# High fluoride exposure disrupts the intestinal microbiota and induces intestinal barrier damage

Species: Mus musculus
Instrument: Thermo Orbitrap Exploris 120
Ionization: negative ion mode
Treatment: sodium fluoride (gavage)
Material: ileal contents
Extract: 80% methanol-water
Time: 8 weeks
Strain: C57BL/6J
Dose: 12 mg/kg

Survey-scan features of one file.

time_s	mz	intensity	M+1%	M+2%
297	555.2104	1.0e6	-	-
297	937.5674	9.4e5	48	-
297	881.5340	6.0e5	-	-
297	129.0191	4.9e5	-	-
297	487.3056	1.4e6	-	-
297	88.8420	1.4e6	-	-
297	475.2664	1.4e6	-	-
297	857.6123	9.5e5	48	-
297	536.2991	6.7e5	-	-
297	485.2899	6.4e5	-	-
297	557.2057	3.8e5	-	-
298	693.2829	1.4e6	62	12
298	907.5923	1.2e6	-	-
298	315.2533	1.0e6	-	-
298	511.3264	8.1e5	26	-
298	88.9534	7.1e5	-	-
298	835.5440	6.4e5	-	-
298	469.2958	6.2e5	-	-
298	279.7663	5.3e5	-	-
298	461.2898	4.6e5	-	-
298	547.1971	4.5e5	-	-
298	297.1176	4.1e5	-	-
298	469.2254	3.8e5	-	-
298	781.5603	1.7e6	56	-
298	87.0646	8.6e5	-	-
298	479.3373	6.4e5	-	-
298	129.0554	6.4e5	-	-
298	629.3344	5.8e5	-	-
298	377.1989	4.6e5	-	-
298	427.2610	2.0e6	24	32
298	217.8534	1.7e6	-	-
298	599.2304	1.0e6	52	-
298	863.5321	8.4e5	50	-
298	891.5993	6.5e5	54	-
298	985.6498	6.2e5	71	-
298	805.5577	3.8e5	-	-
298	327.2170	1.6e6	21	-
298	591.1346	1.3e6	45	21
298	819.5523	1.0e6	-	-
298	821.5534	9.0e5	53	-
298	459.2717	8.8e5	37	-
298	87.1763	5.1e5	-	-
298	492.7623	4.1e5	43	-
298	518.3477	4.1e5	-	-
298	634.1508	4.1e5	-	-
298	885.5008	3.7e5	66	43
299	509.2209	2.8e6	35	8
299	539.2152	1.2e6	28	47
299	596.3621	1.1e6	34	-
299	128.0099	8.7e5	-	-
299	432.2208	6.5e5	-	-
299	607.4201	5.1e5	-	-
299	269.1752	5.1e5	-	-
299	919.5580	4.9e5	-	-
299	526.2547	4.5e5	-	-
299	467.2640	2.3e6	25	-
299	511.2724	1.9e6	29	-
299	632.2997	1.8e6	42	11
299	311.2220	9.0e5	-	-
299	313.2377	6.6e5	-	-
299	663.2114	5.8e5	-	-
299	421.2587	4.5e5	-	-
300	552.3319	9.3e5	49	-
300	316.7782	5.6e5	-	-
300	863.6032	5.3e5	62	-
300	516.3062	4.8e5	-	-
300	414.2852	3.9e5	-	-
300	519.2760	4.9e5	-	-
300	793.5244	2.5e6	47	-
300	421.2139	2.4e6	25	28
300	485.1628	1.7e6	43	-
300	571.2359	1.1e6	-	-
300	771.4821	7.4e5	57	-
300	509.3110	5.5e5	41	-
300	448.2332	3.8e5	-	-
300	791.5081	3.7e5	76	-
300	503.1732	1.8e6	34	-
300	495.3318	9.4e5	35	-
300	473.3269	5.7e5	-	-
300	548.2312	5.1e5	-	-
300	417.2783	4.6e5	-	-
300	253.1805	4.2e5	-	-
300	487.2360	3.7e5	-	-
301	448.3057	2.6e6	25	-
301	305.1239	1.3e6	35	-
301	352.2612	6.2e5	-	-
301	288.6188	4.6e5	-	-
301	362.2901	1.7e6	-	-
301	296.6163	1.2e6	-	-
301	519.3317	1.0e6	40	-
301	483.2955	8.7e5	30	-
301	493.3530	4.1e5	-	-
301	605.2412	3.9e5	52	-
301	505.3162	2.0e6	33	-
301	404.2466	1.6e6	18	-
301	556.3396	5.2e5	-	-
302	598.2501	3.3e6	37	12
302	349.2141	2.4e6	17	31
302	620.2883	1.8e6	49	15
302	516.2888	1.6e6	29	37
